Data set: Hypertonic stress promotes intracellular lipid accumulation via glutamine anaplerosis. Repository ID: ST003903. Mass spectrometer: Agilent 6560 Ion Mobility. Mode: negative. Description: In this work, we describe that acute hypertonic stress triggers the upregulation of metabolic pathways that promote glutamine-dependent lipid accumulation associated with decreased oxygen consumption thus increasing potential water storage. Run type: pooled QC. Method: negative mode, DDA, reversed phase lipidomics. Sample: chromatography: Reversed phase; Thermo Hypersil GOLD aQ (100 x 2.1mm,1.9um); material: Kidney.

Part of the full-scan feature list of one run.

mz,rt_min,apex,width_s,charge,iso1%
1431.094,13.94,1.1e4,9,-,-
676.529,13.95,2.3e4,6,1,45
768.555,13.96,3.8e5,7,1,47
610.542,13.96,1.1e5,6,1,43
633.619,13.96,1.5e4,14,1,47
702.544,13.97,4.7e5,9,1,38
828.612,13.97,2.9e4,7,1,52
1446.122,13.97,2.8e4,12,1,85
1472.136,13.97,2.5e4,17,-,-
728.559,13.98,2.6e5,11,1,43
1514.150,13.99,2.0e4,8,1,86
1560.183,13.99,1.4e4,27,1,86
1464.893,14.00,5.8e4,10,1,85
1448.138,14.00,4.0e4,7,1,72
636.557,14.00,2.1e4,7,1,48
777.565,14.00,1.9e4,9,-,-
1509.165,14.00,1.6e4,13,-,-
860.600,14.00,1.2e4,9,1,52
1422.122,14.00,1.1e4,7,1,89
1602.200,14.01,1.3e4,9,1,100
1438.878,14.02,6.4e4,8,1,83
767.589,14.02,1.7e4,11,-,-
862.608,14.03,1.7e4,7,1,58
1484.159,14.03,1.4e4,8,-,-
1474.150,14.04,2.7e4,13,1,78
764.581,14.05,7.7e5,10,1,42
1510.177,14.05,7.5e4,9,1,86
239.059,14.05,1.8e4,7,1,22
888.624,14.06,3.2e4,10,1,61
527.447,14.06,2.8e4,6,1,44
1485.162,14.06,1.2e4,9,1,57
790.597,14.07,2.6e6,12,1,45
1536.193,14.07,1.2e5,9,1,94
859.593,14.08,1.4e4,9,-,-
1562.206,14.09,3.9e4,10,1,88
1473.141,14.10,2.1e4,15,-,-
761.579,14.11,3.5e5,6,-,-
1507.173,14.11,2.4e4,6,1,111
663.629,14.12,1.3e4,9,1,52
816.613,14.14,4.4e5,14,1,47
